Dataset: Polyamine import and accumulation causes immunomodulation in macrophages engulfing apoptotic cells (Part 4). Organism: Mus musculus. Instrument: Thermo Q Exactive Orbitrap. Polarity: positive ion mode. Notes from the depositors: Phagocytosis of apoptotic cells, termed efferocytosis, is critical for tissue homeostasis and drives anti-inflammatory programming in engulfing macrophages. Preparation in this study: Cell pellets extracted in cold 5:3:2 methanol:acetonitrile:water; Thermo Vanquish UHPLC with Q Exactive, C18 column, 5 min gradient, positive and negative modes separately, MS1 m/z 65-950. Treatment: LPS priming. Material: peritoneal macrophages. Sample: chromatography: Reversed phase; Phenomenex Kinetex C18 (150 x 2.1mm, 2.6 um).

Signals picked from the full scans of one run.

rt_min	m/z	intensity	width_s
3.15	124.082	7.3e4	5
3.15	124.076	2.4e4	14
3.16	100.059	3.0e5	2
3.16	113.067	7.6e4	10
3.17	136.075	2.9e4	4
3.17	89.069	1.0e6	5
3.17	160.074	1.3e5	7
3.17	357.146	8.6e4	5
3.17	371.161	6.2e4	6
3.17	194.117	3.0e4	8
3.19	99.060	4.1e4	3
3.19	415.104	2.7e4	5
3.19	95.061	1.2e6	6
3.19	74.061	7.5e5	4
3.19	88.068	7.7e4	4
3.19	123.972	5.2e4	3
3.19	104.071	3.9e4	30
3.19	75.100	2.9e4	18
3.19	153.102	2.4e4	18
3.19	70.049	2.0e4	2
3.20	121.974	1.8e5	3
3.20	106.046	1.1e5	3
3.20	398.172	4.9e4	4
3.20	412.187	4.5e4	1
3.20	203.933	3.4e4	3
3.20	130.096	3.2e4	4
3.20	429.120	3.2e4	5
3.20	557.412	2.5e4	2
3.20	180.113	2.4e4	14
3.20	169.072	2.0e4	7
3.20	190.920	2.3e4	8
3.20	131.533	2.2e4	7
3.20	149.090	2.1e4	9
3.21	132.056	7.1e4	2
3.21	146.071	6.2e4	4
3.21	162.066	4.0e4	3
3.21	118.065	4.0e4	2
3.21	126.074	2.8e4	31
3.21	189.076	2.4e4	3
3.21	214.108	2.2e4	2
3.21	192.100	2.0e4	4
3.21	232.118	1.9e4	3
3.21	810.595	3.5e4	10
3.21	80.038	3.2e4	2
3.21	102.128	2.0e4	12
3.22	110.071	5.7e5	25
3.22	140.903	5.7e4	17
3.22	162.907	3.6e4	12
3.23	385.177	3.9e4	4
3.23	144.982	1.2e6	6
3.23	206.893	8.9e4	12
3.23	148.935	5.5e4	16
3.23	200.948	3.3e4	13
3.23	298.346	2.5e4	15
3.23	70.041	2.1e4	1
3.24	82.053	2.2e5	11
3.24	99.059	4.4e4	3
3.24	124.063	2.4e4	7
3.24	75.032	2.3e4	3
3.24	126.093	2.2e4	4
3.24	100.087	2.0e4	5
3.24	113.067	7.9e4	7
3.24	140.076	7.3e4	8
3.24	86.037	6.3e4	3
3.24	113.068	5.8e4	2
3.24	101.043	2.8e4	31
3.25	124.083	9.3e4	5
3.25	168.113	3.2e4	12
3.25	157.080	2.9e4	6
3.25	114.079	2.6e4	3
3.25	391.283	2.3e4	8
3.25	179.056	2.3e4	3
3.25	136.075	2.1e4	5
3.25	162.077	2.1e4	5
3.25	147.077	2.0e4	2
3.25	132.003	9.3e4	8
3.25	199.990	8.7e4	8
3.25	208.890	5.2e4	16
3.25	106.001	4.2e4	19
3.25	122.096	2.4e4	11
3.25	334.836	1.9e4	7
3.26	216.922	2.3e5	15
3.26	218.919	8.1e4	12
3.26	275.277	5.6e4	4
3.26	256.820	5.3e4	14
3.26	294.938	5.0e4	11
3.26	129.102	4.9e4	3
3.26	210.977	3.6e4	8
3.26	65.020	3.6e4	10
3.26	276.877	3.5e4	8
3.26	179.933	3.4e4	11
3.26	75.064	3.3e4	27
3.26	114.103	3.2e4	5
3.26	132.987	2.8e4	8
3.26	316.775	2.6e4	6
3.26	342.867	2.4e4	9
3.27	106.052	2.2e4	4
3.27	80.949	6.0e5	7
3.27	90.977	4.0e5	18
3.27	107.967	3.2e4	18
